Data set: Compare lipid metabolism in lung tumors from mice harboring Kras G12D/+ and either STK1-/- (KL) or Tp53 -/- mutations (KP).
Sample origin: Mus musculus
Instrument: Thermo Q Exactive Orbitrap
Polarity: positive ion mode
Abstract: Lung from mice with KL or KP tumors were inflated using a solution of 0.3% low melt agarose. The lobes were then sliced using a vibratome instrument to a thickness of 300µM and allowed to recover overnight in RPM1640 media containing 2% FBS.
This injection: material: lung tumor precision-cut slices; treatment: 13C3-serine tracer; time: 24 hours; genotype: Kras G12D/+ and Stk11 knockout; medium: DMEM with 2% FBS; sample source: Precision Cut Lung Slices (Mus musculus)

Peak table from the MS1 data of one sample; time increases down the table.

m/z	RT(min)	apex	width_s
385.273	6.25	1.5e6	6
621.303	6.25	1.1e6	5
498.285	6.25	9.5e5	5
304.289	6.25	9.4e5	5
579.293	6.25	7.1e5	6
643.285	6.25	6.5e5	5
627.293	6.26	8.8e5	5
718.531	6.27	1.2e6	5
422.287	6.27	1.2e6	15
459.354	6.27	1.1e6	14
379.305	6.27	6.6e5	6
492.308	6.28	3.0e6	6
396.332	6.28	2.8e6	6
339.157	6.28	7.8e5	5
330.264	6.28	6.9e5	5
279.159	6.29	6.1e6	6
546.282	6.29	7.1e5	6
570.282	6.29	6.3e5	6
301.141	6.29	3.6e6	6
490.290	6.29	2.7e6	5
273.185	6.30	3.7e6	6
281.247	6.30	8.4e5	14
305.247	6.30	5.8e5	6
339.289	6.31	1.2e6	7
385.306	6.31	6.2e5	5
674.505	6.32	2.2e6	5
596.356	6.33	5.9e6	5
692.413	6.33	6.1e5	6
400.305	6.33	5.8e5	18
349.181	6.34	9.1e5	7
335.279	6.35	1.8e6	6
352.306	6.35	1.2e6	6
579.269	6.35	1.4e6	5
531.269	6.35	9.8e5	6
630.478	6.36	3.4e6	5
539.277	6.36	2.7e6	5
557.287	6.36	2.4e6	5
509.287	6.36	2.0e6	5
491.277	6.36	1.8e6	5
533.287	6.36	9.4e5	5
473.266	6.36	7.3e5	5
515.277	6.37	1.1e6	5
741.646	6.37	8.4e5	4
430.375	6.38	1.2e6	7
632.353	6.38	6.9e5	7
409.282	6.38	6.5e5	7
256.300	6.39	6.2e5	15
348.290	6.40	3.3e6	5
636.387	6.40	1.0e6	5
355.284	6.40	7.7e5	35
325.237	6.41	7.4e5	7
406.293	6.41	7.1e5	6
443.359	6.42	5.8e5	6
420.311	6.42	1.2e6	5
308.279	6.42	6.8e5	6
566.345	6.42	6.4e5	6
657.324	6.42	5.8e5	5
586.452	6.43	3.7e6	5
291.253	6.43	2.5e6	6
624.387	6.43	6.2e5	5
542.324	6.44	2.5e6	5
416.337	6.45	1.7e6	6
507.269	6.45	6.3e5	5
506.264	6.46	8.6e5	4
390.298	6.46	8.0e5	12
368.316	6.48	2.9e6	10
542.426	6.49	3.6e6	5
573.303	6.49	3.1e6	5
595.285	6.49	1.6e6	5
299.306	6.49	1.2e6	8
356.246	6.50	1.1e6	5
366.300	6.51	4.9e6	13
372.347	6.51	4.5e6	5
354.336	6.51	2.7e6	5
276.290	6.51	2.1e6	5
336.326	6.51	8.6e5	5
431.395	6.51	8.3e5	5
281.245	6.51	8.3e5	4
498.282	6.51	7.8e5	6
394.329	6.52	2.6e6	6
638.403	6.52	2.2e6	6
650.403	6.52	1.0e6	5
398.326	6.53	2.6e6	8
496.330	6.54	1.9e6	7
426.261	6.54	9.3e5	5
516.306	6.55	4.7e6	7
498.400	6.55	3.4e6	5
411.310	6.55	7.8e5	8
397.295	6.56	6.9e5	6
583.324	6.56	6.4e5	6
569.308	6.56	5.8e5	5
634.452	6.57	6.4e5	7
564.306	6.58	6.8e5	5
298.274	6.59	5.9e5	13
584.473	6.60	1.1e6	5
485.288	6.61	6.3e6	5
303.289	6.61	4.0e6	5
507.269	6.61	3.1e6	5
449.266	6.61	3.1e6	5
429.380	6.61	2.7e6	19
383.246	6.61	2.4e6	5
320.316	6.61	2.3e6	5
540.447	6.61	2.0e6	5
400.273	6.61	1.1e6	5
405.228	6.61	1.0e6	5
452.277	6.61	9.1e5	6
620.404	6.61	6.2e5	5
313.274	6.62	4.6e6	6
518.324	6.62	2.8e6	8
334.310	6.62	1.1e6	12
454.374	6.63	3.2e6	6
496.420	6.63	3.1e6	5
576.377	6.63	9.2e5	5
303.232	6.63	7.7e5	7
652.418	6.63	1.7e6	5
590.426	6.63	7.9e5	6
457.350	6.63	7.5e5	5
488.325	6.64	4.8e6	5
364.342	6.64	4.5e6	5
347.315	6.64	3.8e6	5
408.368	6.64	3.5e6	5
444.299	6.64	3.5e6	5
452.394	6.64	3.3e6	5
532.351	6.64	2.7e6	5
339.289	6.64	2.4e6	6
391.342	6.64	1.5e6	5
449.254	6.64	1.4e6	5
493.281	6.64	9.6e5	4
351.298	6.66	9.0e5	6
676.418	6.66	6.5e5	5
500.277	6.67	2.3e6	5
581.308	6.68	1.1e6	5
482.324	6.69	3.4e6	6
487.356	6.69	2.9e6	5
496.329	6.70	5.1e6	7
410.347	6.70	2.6e6	5
335.294	6.70	9.3e5	18
546.400	6.70	8.4e5	7
524.298	6.71	1.1e6	6
361.222	6.71	6.5e5	6
403.233	6.72	3.1e6	5
329.159	6.72	1.5e6	5
532.280	6.72	9.3e5	8
517.329	6.72	6.1e5	5
324.290	6.73	1.7e6	13
431.395	6.73	1.3e6	5
553.372	6.73	6.2e5	7
394.329	6.74	4.5e6	5
354.336	6.74	3.3e6	5
596.392	6.75	5.8e5	5
688.416	6.76	1.8e6	5
397.331	6.76	7.4e5	13
392.313	6.76	6.3e6	20
348.290	6.76	3.9e6	6
406.293	6.76	1.1e6	6
333.242	6.76	7.1e5	5
445.309	6.77	7.6e5	5
443.359	6.77	5.9e5	6
452.277	6.78	3.3e6	6
349.294	6.78	2.0e6	5
644.494	6.78	5.8e5	5
366.321	6.79	1.1e6	5
502.374	6.79	8.2e5	6
511.303	6.80	2.1e6	5
493.293	6.80	2.0e6	5
533.285	6.80	1.1e6	5
475.282	6.80	7.0e5	5
559.324	6.82	1.2e6	5
471.379	6.82	8.1e5	5
690.434	6.82	7.5e5	5
424.342	6.83	2.9e6	5
332.321	6.83	1.3e6	7
622.408	6.83	7.8e5	10
312.290	6.83	6.6e5	6
360.253	6.83	6.5e5	5
706.429	6.84	2.1e6	6
600.468	6.84	9.2e5	5
313.321	6.85	3.0e6	13
566.322	6.86	5.3e6	5
590.322	6.86	3.0e6	6
574.340	6.86	2.9e6	5
592.350	6.86	1.5e6	5
448.342	6.86	1.1e6	6
614.332	6.86	6.8e5	5
393.240	6.86	5.7e5	6
454.329	6.87	1.7e6	5
708.408	6.87	1.2e6	7
458.348	6.87	6.5e5	7
486.350	6.87	6.1e5	6
509.338	6.88	2.2e6	5
504.306	6.88	1.6e6	5
322.295	6.88	5.9e5	6
305.269	6.89	1.7e6	5
517.330	6.90	3.5e6	6
556.442	6.91	1.3e6	5
478.293	6.93	3.8e6	6
382.262	6.93	7.5e5	5
722.424	6.94	1.2e6	10
508.340	6.94	9.8e5	6
524.275	6.95	1.7e6	5
548.275	6.96	1.0e6	5
361.274	6.96	6.1e5	5
410.266	6.96	5.8e5	10
445.308	6.97	4.4e6	5
348.274	6.97	1.1e6	5
668.414	6.97	9.1e5	7
692.413	6.97	7.6e5	17
311.294	6.97	2.1e6	5
706.465	6.97	7.4e5	5
526.315	6.98	1.2e6	4
666.398	6.98	6.9e5	7
413.348	6.98	6.3e5	4
684.408	6.98	6.1e5	6
486.324	6.99	3.1e6	5
512.416	6.99	1.6e6	6
332.321	6.99	1.4e6	5
471.379	6.99	1.2e6	5
468.314	6.99	1.1e6	4
261.242	6.99	1.0e6	5
504.334	7.00	3.0e6	5
579.388	7.01	9.6e5	5
326.378	7.02	6.6e6	8
558.296	7.02	9.3e5	6
603.388	7.02	9.0e5	5
582.295	7.02	8.3e5	6
627.388	7.02	6.2e5	5
606.295	7.02	6.0e5	6
624.387	7.06	2.8e6	6
610.371	7.06	7.3e5	6
748.439	7.06	6.9e5	14
427.364	7.07	2.8e6	7
468.389	7.07	1.9e6	5
672.385	7.07	6.8e5	4
650.403	7.08	5.8e6	7
636.387	7.08	3.9e6	7
333.279	7.08	1.0e6	8
356.316	7.08	7.0e5	5
716.449	7.08	5.8e5	4
548.274	7.09	2.0e6	6
351.289	7.09	9.0e5	7
406.272	7.09	6.6e5	6
500.274	7.09	6.4e5	5
524.275	7.10	2.5e6	8
570.355	7.10	2.3e6	5
405.263	7.11	7.2e5	6
422.324	7.11	7.6e5	6
370.322	7.11	6.6e5	7
508.339	7.12	2.0e6	8
534.295	7.14	2.2e6	7
555.388	7.14	1.8e6	7
377.235	7.14	8.3e5	6
600.325	7.14	5.9e5	6
718.429	7.15	2.1e6	7
732.445	7.17	1.0e6	7
424.363	7.17	2.0e6	5
452.277	7.17	8.6e5	6
699.371	7.18	7.9e5	7
546.355	7.19	2.5e6	5
326.305	7.19	1.6e6	15
528.308	7.19	1.3e6	5
744.444	7.19	8.7e5	7
439.342	7.19	5.9e5	7
300.290	7.20	2.3e6	8
307.333	7.20	2.1e6	9
678.435	7.20	7.4e5	9
289.323	7.21	1.8e6	8
282.279	7.22	2.3e6	8
682.429	7.23	6.5e6	6
676.418	7.23	4.3e6	8
638.403	7.23	3.2e6	10
704.411	7.23	1.9e6	6
476.275	7.23	1.2e6	5
698.400	7.23	7.4e5	6
568.360	7.23	6.1e5	5
690.395	7.24	1.6e6	5
674.402	7.24	9.4e5	7
618.376	7.24	6.0e5	6
668.413	7.24	6.2e6	5
634.369	7.24	4.8e6	5
381.336	7.24	7.3e5	7
351.229	7.25	6.5e6	4
652.418	7.25	1.8e6	6
329.247	7.25	1.6e6	5
421.340	7.25	1.3e6	4
402.357	7.25	9.5e5	7
296.295	7.25	6.9e5	4
373.211	7.25	6.5e5	4
632.392	7.25	6.4e5	8
380.337	7.26	1.7e6	5
363.310	7.26	1.5e6	5
352.321	7.26	1.4e6	10
341.305	7.26	1.2e6	7
620.486	7.26	5.8e5	4
336.326	7.27	4.7e6	9
583.324	7.27	4.7e6	5
601.335	7.27	2.5e6	5
592.337	7.27	1.4e6	4
623.317	7.27	1.3e6	4
616.358	7.27	1.2e6	5
258.279	7.27	1.1e6	6
376.318	7.27	7.8e5	7
662.402	7.28	3.1e6	4
664.419	7.28	6.3e5	11
730.465	7.28	6.2e5	5
608.392	7.29	2.0e6	8
688.418	7.29	9.5e5	5
666.434	7.29	7.5e5	10
538.314	7.30	1.3e6	7
529.323	7.31	1.2e6	6
600.325	7.31	6.5e5	10
515.814	7.31	8.8e5	7
479.333	7.32	7.1e5	3
524.333	7.32	6.8e5	6
526.313	7.33	2.8e6	8
404.316	7.34	2.3e6	5
552.329	7.34	1.3e6	6
594.308	7.34	8.5e5	7
478.329	7.35	2.7e6	7
515.313	7.36	1.4e6	7
322.274	7.36	7.5e5	5
528.308	7.38	4.1e6	6
370.331	7.38	1.4e6	6
546.355	7.38	3.8e6	7
534.295	7.38	3.7e6	10
336.311	7.38	6.7e5	6
426.358	7.39	5.1e6	6
690.433	7.40	1.9e6	12
319.284	7.40	1.6e6	6
315.174	7.40	1.3e6	5
708.444	7.42	3.6e6	6
555.388	7.42	1.9e6	8
436.282	7.42	1.5e6	6
319.299	7.42	1.3e6	7
513.318	7.42	1.1e6	5
495.310	7.42	8.5e5	6
730.427	7.42	6.3e5	6
475.297	7.43	2.3e6	6
492.325	7.43	8.8e5	5
444.368	7.43	7.1e5	6
680.450	7.44	1.1e6	6
476.275	7.45	4.1e6	6
285.242	7.45	3.0e6	6
620.392	7.45	2.4e6	13
303.253	7.45	1.8e6	5
376.318	7.45	1.7e6	7
622.372	7.45	5.7e6	7
309.349	7.45	2.1e6	10
325.235	7.45	1.0e6	5
413.385	7.45	7.7e5	6
472.330	7.45	6.1e5	5
674.483	7.46	6.3e5	5
706.465	7.46	5.9e5	6
516.357	7.46	5.8e5	5
409.331	7.47	2.4e6	5
480.308	7.48	3.5e6	5
308.295	7.48	2.8e6	5
304.312	7.48	1.7e6	9
302.305	7.48	1.5e6	9
504.308	7.48	1.3e6	6
371.327	7.48	9.4e5	37
303.309	7.48	8.3e5	10
326.305	7.49	2.9e6	5
606.376	7.49	2.2e6	6
570.355	7.49	1.0e6	6
348.287	7.50	8.4e5	5
275.258	7.51	1.5e6	5
636.423	7.52	2.9e6	11
360.362	7.52	2.0e6	12
610.371	7.52	1.7e6	5
343.284	7.52	5.8e5	5
636.387	7.53	6.7e6	9
608.392	7.53	1.6e6	6
324.326	7.54	1.3e6	5
578.345	7.54	8.1e5	7
462.298	7.55	1.0e6	5
411.369	7.56	6.1e6	8
335.294	7.56	4.5e6	6
725.616	7.56	3.6e6	5
632.392	7.56	3.4e6	6
572.371	7.57	1.7e6	5
694.465	7.57	1.7e6	6
390.277	7.57	1.4e6	6
430.331	7.57	8.1e5	5
734.569	7.57	7.8e5	14
713.616	7.57	6.5e5	4
482.405	7.57	6.4e5	5
560.311	7.58	8.9e5	6
327.253	7.58	6.1e5	7
362.302	7.59	1.9e6	6
722.460	7.59	8.6e5	7
399.369	7.59	8.8e5	5
637.624	7.59	7.2e5	6
695.468	7.59	7.0e5	6
515.387	7.60	5.0e6	5
624.387	7.60	2.1e6	6
564.366	7.60	1.4e6	6
638.439	7.60	1.3e6	5
286.310	7.61	2.6e6	9
417.336	7.61	1.3e6	6
399.325	7.62	6.4e5	7
